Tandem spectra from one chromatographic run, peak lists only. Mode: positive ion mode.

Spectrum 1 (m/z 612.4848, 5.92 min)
ions <- data.frame(peak_mz = c(59.061, 73.029, 89.060, 92.020, 116.968, 120.081, 195.036, 292.201, 554.430, 612.483),
  y = c(999, 87, 35, 82, 88, 37, 130, 95, 40, 125))

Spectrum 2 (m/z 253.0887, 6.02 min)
ions <- data.frame(peak_mz = c(59.061, 92.023, 108.927, 116.968, 126.937, 132.963, 168.984, 195.036),
  y = c(999, 33, 383, 516, 62, 110, 222, 414))

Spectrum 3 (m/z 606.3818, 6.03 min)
ions <- data.frame(peak_mz = c(90.055, 92.023, 114.067, 116.968, 132.077, 195.036, 217.018, 412.353, 413.265, 413.356),
  y = c(251, 57, 47, 22, 999, 61, 292, 748, 108, 75))

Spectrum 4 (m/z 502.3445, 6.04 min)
ions <- data.frame(peak_mz = c(57.071, 177.091, 289.098, 345.161, 346.164, 401.223, 402.227, 457.286, 458.289, 502.343),
  y = c(32, 24, 167, 438, 31, 999, 95, 681, 91, 91))

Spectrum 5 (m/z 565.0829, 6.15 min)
ions <- data.frame(peak_mz = c(89.060, 116.968, 118.984, 133.086, 195.036, 268.950, 310.996, 329.007, 371.054, 372.059),
  y = c(84, 663, 46, 37, 999, 66, 51, 91, 714, 35))

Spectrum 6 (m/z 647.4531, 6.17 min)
ions <- data.frame(peak_mz = c(59.061, 116.968, 120.081, 180.102),
  y = c(999, 22, 181, 149))

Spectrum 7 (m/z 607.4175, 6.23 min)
ions <- data.frame(peak_mz = c(57.071, 217.018, 244.103, 245.085, 326.163, 327.166, 328.160, 413.265, 589.395, 590.390),
  y = c(247, 277, 166, 130, 322, 343, 999, 136, 294, 632))

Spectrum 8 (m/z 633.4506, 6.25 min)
ions <- data.frame(peak_mz = c(57.071, 120.081, 159.032, 242.105, 243.089, 326.162, 440.311, 588.392, 589.398, 633.449),
  y = c(138, 86, 71, 113, 132, 999, 83, 472, 73, 231))

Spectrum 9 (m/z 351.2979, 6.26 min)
ions <- data.frame(peak_mz = c(83.022, 92.021, 105.070, 109.045, 123.024, 268.299, 281.132, 291.265, 324.150, 351.298),
  y = c(999, 35, 33, 44, 41, 98, 55, 197, 275, 801))

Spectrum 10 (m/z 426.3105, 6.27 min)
ions <- data.frame(peak_mz = c(92.021, 115.087, 376.317, 390.334, 391.337, 426.311),
  y = c(59, 38, 110, 999, 126, 433))

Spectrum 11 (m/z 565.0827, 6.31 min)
ions <- data.frame(peak_mz = c(89.060, 116.968, 118.984, 133.086, 184.855, 195.036, 268.950, 310.996, 329.007, 371.054),
  y = c(62, 672, 42, 33, 32, 999, 63, 54, 98, 738))

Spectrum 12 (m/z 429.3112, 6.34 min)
ions <- data.frame(peak_mz = c(59.060, 165.091, 376.318, 377.320, 390.334, 391.337, 392.340, 393.343, 429.311),
  y = c(22, 195, 68, 35, 999, 553, 161, 30, 245))

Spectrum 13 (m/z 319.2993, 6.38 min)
ions <- data.frame(peak_mz = c(67.055, 69.071, 81.070, 83.086, 95.086, 109.101, 121.101, 123.117, 301.288, 319.298),
  y = c(367, 114, 616, 96, 621, 392, 108, 191, 122, 999))

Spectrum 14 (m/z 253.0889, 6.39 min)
ions <- data.frame(peak_mz = c(59.061, 81.070, 108.927, 116.968, 126.937, 132.963, 150.956, 168.984, 193.002, 195.036),
  y = c(999, 29, 450, 599, 79, 138, 28, 302, 52, 462))

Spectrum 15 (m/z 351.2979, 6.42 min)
ions <- data.frame(peak_mz = c(69.070, 83.022, 123.024, 179.098, 268.300, 281.132, 291.265, 311.305, 324.150, 351.298),
  y = c(61, 999, 67, 63, 175, 99, 211, 58, 379, 632))

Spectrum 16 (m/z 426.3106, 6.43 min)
ions <- data.frame(peak_mz = c(376.318, 390.334, 391.337, 426.311),
  y = c(74, 999, 110, 389))

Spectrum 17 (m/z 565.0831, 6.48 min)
ions <- data.frame(peak_mz = c(89.060, 116.968, 118.984, 133.086, 195.036, 268.949, 310.997, 329.007, 371.054, 372.056),
  y = c(61, 622, 32, 36, 999, 69, 62, 80, 563, 32))

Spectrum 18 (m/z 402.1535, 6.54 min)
ions <- data.frame(peak_mz = c(59.061, 70.053, 83.061, 92.020, 173.021, 188.067, 241.095, 374.147, 375.151, 402.153),
  y = c(100, 132, 101, 89, 125, 85, 215, 999, 55, 145))

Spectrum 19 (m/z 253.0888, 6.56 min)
ions <- data.frame(peak_mz = c(59.061, 92.021, 108.927, 116.968, 126.937, 132.962, 150.956, 168.984, 195.036, 211.032),
  y = c(999, 64, 409, 494, 71, 113, 27, 259, 439, 51))

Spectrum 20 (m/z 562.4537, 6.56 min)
ions <- data.frame(peak_mz = c(92.021, 116.968, 134.978, 152.989, 195.036, 196.040, 237.083, 238.085, 326.377, 368.425),
  y = c(57, 999, 84, 31, 981, 21, 966, 21, 349, 179))

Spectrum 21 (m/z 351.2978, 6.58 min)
ions <- data.frame(peak_mz = c(83.022, 123.024, 179.098, 212.087, 268.299, 281.132, 291.265, 311.306, 324.150, 351.298),
  y = c(999, 50, 40, 42, 203, 59, 232, 46, 249, 669))

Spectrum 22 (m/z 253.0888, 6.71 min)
ions <- data.frame(peak_mz = c(59.061, 108.927, 116.968, 126.937, 132.962, 150.956, 168.984, 193.003, 195.036, 211.031),
  y = c(999, 450, 515, 57, 119, 53, 288, 53, 441, 46))

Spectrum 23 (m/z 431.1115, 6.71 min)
ions <- data.frame(peak_mz = c(59.061, 90.977, 92.020, 105.034, 116.968, 134.978, 148.076, 195.036, 237.083, 268.300),
  y = c(145, 29, 71, 33, 999, 65, 28, 662, 562, 38))

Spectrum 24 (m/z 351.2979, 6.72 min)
ions <- data.frame(peak_mz = c(83.022, 268.299, 281.132, 291.265, 311.306, 324.150, 351.297),
  y = c(999, 119, 30, 181, 24, 125, 562))

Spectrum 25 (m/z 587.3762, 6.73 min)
ions <- data.frame(peak_mz = c(59.061, 116.968, 117.972, 195.036, 196.040, 217.018, 218.022, 393.036, 393.344, 394.350),
  y = c(104, 272, 24, 281, 105, 999, 21, 166, 221, 37))

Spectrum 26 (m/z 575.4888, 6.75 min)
ions <- data.frame(peak_mz = c(57.071, 116.968, 195.036, 209.128, 218.129, 292.202, 512.420, 530.431, 531.435, 575.494),
  y = c(61, 227, 384, 146, 69, 330, 66, 999, 166, 113))

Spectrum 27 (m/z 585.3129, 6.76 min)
ions <- data.frame(peak_mz = c(59.061, 73.029, 116.968, 195.036, 299.139, 361.232),
  y = c(42, 21, 673, 999, 64, 276))

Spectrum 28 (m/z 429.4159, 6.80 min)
ions <- data.frame(peak_mz = c(58.066, 59.061, 116.968, 195.036, 352.393, 353.396, 371.054, 429.416),
  y = c(89, 999, 36, 46, 122, 49, 33, 65))

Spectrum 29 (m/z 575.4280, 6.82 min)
ions <- data.frame(peak_mz = c(116.968, 195.036, 208.143, 209.128, 218.129, 292.202, 512.420, 530.431, 531.434, 575.423),
  y = c(103, 180, 53, 117, 64, 298, 64, 999, 89, 826))

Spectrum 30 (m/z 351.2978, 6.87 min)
ions <- data.frame(peak_mz = c(62.982, 83.022, 110.060, 268.299, 291.265, 320.295, 324.152, 351.298),
  y = c(30, 999, 47, 58, 155, 40, 60, 512))

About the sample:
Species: Homo sapiens
Mass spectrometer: Q-Exactive MS
Study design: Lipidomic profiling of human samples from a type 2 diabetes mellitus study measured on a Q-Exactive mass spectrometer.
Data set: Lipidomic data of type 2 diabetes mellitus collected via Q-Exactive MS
